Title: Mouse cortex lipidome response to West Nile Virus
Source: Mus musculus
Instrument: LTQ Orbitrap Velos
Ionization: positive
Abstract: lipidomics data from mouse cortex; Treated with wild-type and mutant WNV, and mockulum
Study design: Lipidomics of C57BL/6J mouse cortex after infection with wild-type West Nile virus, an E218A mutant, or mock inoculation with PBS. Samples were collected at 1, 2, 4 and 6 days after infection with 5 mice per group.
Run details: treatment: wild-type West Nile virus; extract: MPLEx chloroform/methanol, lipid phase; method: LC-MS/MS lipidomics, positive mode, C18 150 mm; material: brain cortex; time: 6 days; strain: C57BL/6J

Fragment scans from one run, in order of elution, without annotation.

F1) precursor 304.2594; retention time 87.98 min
- major (50-100%): 286.2632, 287.2520
- moderate (15-50%): 205.0748, 219.0670, 238.8924, 245.9409, 258.1598, 260.1418, 262.1324, 263.1111

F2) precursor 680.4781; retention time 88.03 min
- major (50-100%): 595.0737, 624.4358, 662.5266, 663.4977
- moderate (15-50%): 546.5077, 598.6407, 619.9804, 620.6572, 622.4540, 661.9041

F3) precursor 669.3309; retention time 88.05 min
- major (50-100%): 295.2828, 311.1902, 609.3269, 652.0278
- moderate (15-50%): 312.3264, 495.3007, 571.6005, 587.3735, 611.1398, 650.9384

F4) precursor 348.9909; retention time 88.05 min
- major (50-100%): 112.0755, 123.1160, 184.9852, 288.9821
- moderate (15-50%): 109.1017, 135.1155, 137.1305, 168.7900, 339.2115, 345.8859

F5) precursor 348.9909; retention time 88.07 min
- major (50-100%): 313.2426, 331.2701
- moderate (15-50%): 236.1555, 266.9212, 284.2834, 289.1028, 292.2042, 303.9562, 330.2844
- minor (0-15%): 99.1082

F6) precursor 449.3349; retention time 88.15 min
- major (50-100%): 431.3927
- moderate (15-50%): 141.1372, 290.2293, 361.2929, 364.0663, 367.1668, 389.2226, 390.2991, 391.1884, 432.3111

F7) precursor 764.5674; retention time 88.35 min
- major (50-100%): 623.5420
- minor (0-15%): 183.9218, 704.5765, 706.9771, 746.5309, 747.4547

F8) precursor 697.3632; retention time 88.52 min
- major (50-100%): 599.5771
- moderate (15-50%): 311.2246, 323.3294, 577.5737, 680.3790
- minor (0-15%): 612.2480, 615.2739, 639.3041, 678.5233, 679.5278

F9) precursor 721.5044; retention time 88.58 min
- major (50-100%): 623.5604, 660.7437, 661.5596, 703.6436
- moderate (15-50%): 397.1868, 601.6084, 638.8400, 647.4957, 663.4429, 704.6417

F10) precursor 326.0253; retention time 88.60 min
- major (50-100%): 224.9779, 266.9885
- moderate (15-50%): 266.0046
- minor (0-15%): 223.9772, 233.0352

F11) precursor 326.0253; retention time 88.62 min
- major (50-100%): 265.9576
- moderate (15-50%): 267.0219, 308.2297
- minor (0-15%): 241.1796, 280.1717, 282.1420, 284.3151, 289.3139, 290.1701, 309.1129

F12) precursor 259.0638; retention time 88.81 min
- major (50-100%): 199.1569, 241.2159
- moderate (15-50%): 131.1242, 157.0195, 213.0934, 217.0801, 240.2320
- minor (0-15%): 149.1461, 173.1422, 175.1491

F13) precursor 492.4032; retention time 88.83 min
- major (50-100%): 447.3571
- moderate (15-50%): 474.4660
- minor (0-15%): 270.2321, 407.2093, 432.3808, 433.2957, 434.3222, 451.0906, 475.3146, 483.3641

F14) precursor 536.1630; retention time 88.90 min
- major (50-100%): 281.0504, 299.0609, 415.0354
- moderate (15-50%): 149.0446, 359.0273
- minor (0-15%): 167.0548, 221.0840, 223.0628, 341.0166, 344.9754

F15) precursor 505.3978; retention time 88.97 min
- major (50-100%): 445.3463, 487.4235
- moderate (15-50%): 345.1834, 391.3016, 417.3587, 431.5053, 446.4266, 447.3362, 488.4692
- minor (0-15%): 423.1787

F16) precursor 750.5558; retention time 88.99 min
- major (50-100%): 364.2326, 390.3323, 609.5476, 707.6044
- moderate (15-50%): 652.7014, 664.7438, 665.6217, 690.6405, 692.8051, 732.4757

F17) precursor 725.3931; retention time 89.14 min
- major (50-100%): 627.5865
- minor (0-15%): 351.3331, 605.6325, 626.6735, 665.4473, 681.6769, 682.6074, 706.6685, 707.6162, 708.4344

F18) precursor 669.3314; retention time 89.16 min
- major (50-100%): 283.2619, 311.3092, 650.7761, 651.6320, 652.4214
- moderate (15-50%): 235.0995, 295.2510, 312.2920, 571.6581, 609.3740

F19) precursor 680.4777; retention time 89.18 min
- major (50-100%): 662.5444
- moderate (15-50%): 573.1409, 595.0519, 620.3232, 624.4748, 663.6163
- minor (0-15%): 469.1594, 568.3895, 594.0647, 606.3428

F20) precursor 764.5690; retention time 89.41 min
- major (50-100%): 623.5109
- minor (0-15%): 579.5901, 624.3598, 704.2780, 706.9398, 746.6671, 747.6097

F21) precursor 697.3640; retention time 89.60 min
- major (50-100%): 599.4662
- moderate (15-50%): 311.2237, 323.2647, 577.6502, 679.5488
- minor (0-15%): 339.9287, 612.0488, 637.3627, 678.7036, 680.3919

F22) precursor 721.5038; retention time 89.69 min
- major (50-100%): 623.5529, 661.3623, 703.7310
- moderate (15-50%): 397.3250, 483.3764, 533.4606, 603.4482, 635.9586, 702.7437, 704.7219

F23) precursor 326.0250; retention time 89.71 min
- major (50-100%): 224.9779, 266.9886
- moderate (15-50%): 266.0046
- minor (0-15%): 223.9773, 233.0353

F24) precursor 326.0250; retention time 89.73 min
- major (50-100%): 265.8868
- moderate (15-50%): 266.9688, 307.2991, 308.1812
- minor (0-15%): 187.1720, 237.1447, 238.1716, 284.1209, 297.3346, 309.2661

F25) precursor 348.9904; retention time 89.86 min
- major (50-100%): 184.9852, 288.9819
- moderate (15-50%): 109.1010, 138.1582, 149.0226, 176.9593, 242.1537, 257.2781, 284.1476, 313.8684

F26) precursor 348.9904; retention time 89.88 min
- major (50-100%): 289.0768, 331.2310
- moderate (15-50%): 195.0944, 211.0542, 245.2591, 267.0172, 274.2307, 291.0014, 305.1991, 332.0647

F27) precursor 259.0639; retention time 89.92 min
- major (50-100%): 199.0727, 213.2549, 215.1630, 241.2038
- moderate (15-50%): 135.0823, 156.9481, 170.9698, 230.2490, 231.1544, 240.2876

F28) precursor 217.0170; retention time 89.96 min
- major (50-100%): 157.0459, 199.1777
- moderate (15-50%): 155.0890, 157.9080, 161.0065, 173.2009, 176.1579, 200.1090
- minor (0-15%): 83.0984, 214.0869

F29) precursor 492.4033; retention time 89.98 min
- major (50-100%): 447.2816
- moderate (15-50%): 474.3209
- minor (0-15%): 270.2566, 407.0305, 411.1796, 432.3388, 433.1581, 434.3032, 456.4394, 475.2898
